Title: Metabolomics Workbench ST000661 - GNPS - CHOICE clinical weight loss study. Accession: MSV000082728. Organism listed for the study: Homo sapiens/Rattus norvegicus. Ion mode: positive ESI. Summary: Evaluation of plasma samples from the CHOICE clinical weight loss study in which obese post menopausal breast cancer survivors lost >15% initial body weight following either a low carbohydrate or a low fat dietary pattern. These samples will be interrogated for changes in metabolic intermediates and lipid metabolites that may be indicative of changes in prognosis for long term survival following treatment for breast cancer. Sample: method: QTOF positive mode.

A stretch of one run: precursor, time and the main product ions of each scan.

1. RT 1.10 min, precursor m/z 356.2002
356.1985 999, 339.1704 712, 283.1097 461, 227.0481 382,
315.1632 321, 296.1379 75, 129.0668 74, 58.0751 44,
58.0651 33, 314.9792 26, 129.0783 16

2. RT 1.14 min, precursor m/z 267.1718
98.9858 999, 267.1721 240, 155.0463 201, 211.1087 187,
80.9746 46

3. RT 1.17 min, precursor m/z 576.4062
576.4045 999, 559.3855 407, 277.2163 191, 104.1100 95,
149.0202 77, 535.1093 66, 559.4124 51, 558.2219 51,
133.0814 50, 280.1599 48, 89.0640 47, 195.0390 38,
281.1701 36, 516.2913 29, 131.0853 16, 321.2388 13

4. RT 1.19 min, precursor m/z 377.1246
256.9621 999, 256.9748 253, 377.1274 249, 217.0596 189,
98.9749 32

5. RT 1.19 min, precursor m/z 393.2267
376.2579 999, 149.0229 532, 393.2309 380, 302.1855 123,
195.0345 109, 333.2821 104, 216.9474 84, 292.1997 73,
115.0755 61

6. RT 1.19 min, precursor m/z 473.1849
195.0361 999, 116.9679 175, 279.0949 111, 134.9844 47,
473.1849 44, 412.9721 27

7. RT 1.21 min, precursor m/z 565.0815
371.0536 999, 195.0361 312, 329.0071 168, 310.9987 104,
565.0861 101, 116.9674 67, 268.9482 49, 369.8891 26,
353.0439 23, 159.0149 21

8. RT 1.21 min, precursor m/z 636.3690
358.2158 999, 441.9778 179, 184.0725 148, 618.0095 147,
442.0095 116, 576.2618 95, 618.0232 78, 279.0952 72,
335.1827 58, 358.2516 30, 248.9874 25

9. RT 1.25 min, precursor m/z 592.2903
592.2908 999, 575.2374 298, 532.2610 191, 476.2393 110,
575.0981 69, 104.1091 68, 293.1784 62, 369.0699 58,
429.1777 49, 533.2568 46, 473.1903 44, 204.0452 43,
413.1867 41, 374.9361 39, 195.0352 35, 427.0107 31,
368.0805 29, 176.0161 27, 574.1636 24, 447.1859 21,
398.2562 20, 177.0126 17, 533.2877 12, 507.2504 11,
368.0656 10, 322.1067 9

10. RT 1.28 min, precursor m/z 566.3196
566.3182 999, 507.2463 547, 372.0585 125, 371.0536 58,
104.1080 39, 146.9815 32, 195.0362 32, 383.2540 25,
196.0397 21, 86.0986 20, 361.2759 15, 564.5287 14,
463.2178 13, 505.1923 12

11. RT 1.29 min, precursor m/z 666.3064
666.3068 999, 606.2806 513, 367.1936 231, 550.2686 141,
319.1881 57, 104.1068 56, 547.2040 45, 563.1926 27,
296.0642 26, 487.1930 25, 104.1311 16

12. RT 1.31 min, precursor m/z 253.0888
195.0353 999, 116.9686 841, 59.0637 431, 253.0906 104,
134.9801 66, 114.9529 52, 152.9859 41, 88.9378 22

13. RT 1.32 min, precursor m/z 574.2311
574.2326 999, 368.0667 291, 176.0096 194, 204.0414 127,
353.1872 43, 274.0795 41, 184.0732 39, 135.0205 36,
147.0244 30, 267.1152 26, 211.0490 26, 83.0504 19,
165.0362 14, 368.0921 14, 323.1698 13, 78.9973 13,
222.0551 11, 202.0573 10, 147.0843 9

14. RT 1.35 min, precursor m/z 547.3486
547.3467 999, 184.0716 254, 487.0251 141, 185.0755 133,
427.0154 121, 529.3304 92, 186.0780 64, 105.1093 60,
125.0029 45, 187.0760 44, 104.1071 34, 530.3749 24,
529.3511 24, 186.0895 22, 124.9944 18, 527.6707 12,
427.0431 11, 292.1733 9, 195.0602 7

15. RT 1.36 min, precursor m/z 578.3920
520.3381 999, 184.0730 151, 502.3250 105, 561.2725 66,
578.3931 65, 451.1626 64, 104.1078 32

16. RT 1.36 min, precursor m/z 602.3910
544.3380 999, 602.3925 138, 184.0742 127, 104.1082 56,
526.3237 55

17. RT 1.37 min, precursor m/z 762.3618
568.3396 999, 762.3619 81, 104.1094 37, 550.3269 31

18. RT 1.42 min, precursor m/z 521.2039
184.0738 999, 503.3321 366, 104.1086 211, 502.3293 203,
185.0762 152, 519.6973 70, 125.0009 66, 86.0988 41,
105.1121 34, 258.1105 26, 338.2785 25

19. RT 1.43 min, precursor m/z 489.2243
59.0650 999, 429.0144 256, 195.0392 173

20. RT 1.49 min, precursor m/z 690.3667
496.3373 999, 184.0730 379, 690.3647 251

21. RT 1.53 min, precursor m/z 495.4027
477.3954 999, 495.4088 939, 267.1604 567, 184.0721 549,
441.3883 296, 435.1460 257, 217.0178 155, 459.3761 151,
431.3775 110, 435.1853 73

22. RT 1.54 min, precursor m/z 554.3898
496.3399 999, 184.0732 534, 554.3948 113, 478.3241 60,
104.1090 39

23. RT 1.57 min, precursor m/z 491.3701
491.3688 999, 195.0367 151, 473.3738 150, 184.0735 67,
455.3506 53, 431.1868 52, 127.0856 19, 431.1707 17,
95.0841 16

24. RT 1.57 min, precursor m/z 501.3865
501.3872 999, 442.2742 837, 447.3611 305, 459.1694 147,
313.2769 146, 195.0435 144, 465.3746 133, 160.0141 130,
186.0808 112, 184.0735 112, 104.1119 63, 187.0828 56,
104.1029 42

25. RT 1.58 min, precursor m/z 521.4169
184.0737 999, 521.4159 879, 461.1927 516, 462.2538 513,
503.3313 440, 461.2511 329, 185.0760 255, 503.4074 206,
104.1058 184, 503.4183 153, 195.0395 71, 125.0026 61,
391.3521 61, 232.9934 52, 147.0157 50, 87.1049 48,
462.2925 44, 232.9825 42, 405.3596 41, 105.1106 38,
465.1836 37, 316.2844 36, 315.2792 36, 86.0981 32

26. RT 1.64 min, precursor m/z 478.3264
478.3251 999, 436.1725 580, 229.0023 318, 183.0406 186,
230.0051 181, 380.1116 145, 165.0316 139, 435.1633 82,
461.1827 65, 418.1633 62, 166.0393 58, 118.0210 57,
184.0679 54, 198.9867 48, 163.0168 46, 436.2051 45,
184.0450 43, 159.0203 38, 86.0982 38, 83.0504 36,
147.0228 34, 434.8220 31, 148.0246 25, 117.0086 24,
419.2695 23, 380.1316 22, 379.1148 22, 229.0230 22,
337.2688 21, 435.1889 16, 379.1028 14, 135.0202 13

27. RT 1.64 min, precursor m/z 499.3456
499.3481 999, 184.0732 106, 481.3390 80, 186.0782 78,
185.0771 62, 457.1510 49, 104.1098 44, 187.0817 28,
105.1126 23, 497.7679 21, 250.9881 20, 125.0008 12,
127.0061 11, 86.0979 8, 480.3476 8, 457.1839 8,
315.2740 6, 106.1147 6, 443.2738 6, 87.1005 5,
393.1902 5

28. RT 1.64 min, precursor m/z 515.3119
515.3140 999, 478.3284 196, 104.1085 175, 485.7768 55,
313.2754 49, 162.9459 35, 478.2633 34, 419.1823 28,
431.1841 26, 240.1026 23, 316.9481 23, 419.2620 21,
86.1012 21, 475.2073 18, 184.0749 14, 513.6700 14,
236.9872 11, 449.2041 11, 455.1588 10, 511.1566 10,
476.7711 10, 296.0557 10, 513.7015 10, 358.0096 10,
136.9312 9, 295.2010 9, 295.1943 9, 166.0609 9,
286.9395 8, 163.0201 8, 359.1815 7, 260.9211 7,
192.9598 6, 71.0889 6, 313.2135 5, 242.9110 5

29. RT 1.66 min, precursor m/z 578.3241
578.3195 999, 104.1118 288, 462.2802 193, 184.0752 97,
560.3245 42, 518.3157 41

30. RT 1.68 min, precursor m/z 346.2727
346.2720 999, 302.0393 389, 240.0262 267, 284.0182 232,
242.0125 214, 127.9952 156, 196.0504 145, 194.0273 144,
154.0278 128, 72.0868 117, 168.0099 89, 196.0396 48,
143.0167 41

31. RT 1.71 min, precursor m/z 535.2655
535.2717 999, 59.0639 308, 476.2219 145, 435.1765 49,
477.2172 44, 104.1068 24, 475.2354 19, 533.5684 12,
59.0883 12, 475.2123 12, 232.9869 11, 272.1705 9

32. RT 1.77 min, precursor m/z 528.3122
528.3187 999, 487.2191 271, 387.2945 245, 469.3047 171,
356.2893 163, 510.2856 156, 457.1990 99, 104.1084 82,
427.0025 71, 339.2881 64, 104.1196 35, 86.0998 32,
117.0736 25, 285.2179 19

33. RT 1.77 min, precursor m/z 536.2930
435.1696 999, 229.0016 464, 491.2333 443, 59.0635 309,
183.0394 236, 165.0291 171, 477.2091 145, 59.0799 107,
478.1884 97, 379.1024 86, 477.2471 73, 491.2682 25

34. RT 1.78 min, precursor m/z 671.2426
195.0358 999, 671.2450 419, 116.9685 114, 435.1726 31

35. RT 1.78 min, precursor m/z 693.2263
499.1984 999, 693.2270 420, 457.1496 212, 217.0180 95

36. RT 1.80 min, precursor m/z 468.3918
451.3620 999, 468.3929 223, 89.0602 49, 451.4081 37

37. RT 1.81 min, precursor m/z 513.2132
457.1513 999, 513.2151 389, 250.9840 153, 393.1825 33,
187.0127 29, 184.0753 28

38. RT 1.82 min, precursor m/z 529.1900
473.1223 999, 529.1883 793, 184.0739 615, 124.9999 224,
166.0618 87

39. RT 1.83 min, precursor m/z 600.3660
184.0752 999, 582.3595 221, 540.2477 106, 86.1049 21

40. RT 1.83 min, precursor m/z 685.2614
195.0354 999, 685.2625 487, 116.9682 103, 435.1602 50,
134.9791 22
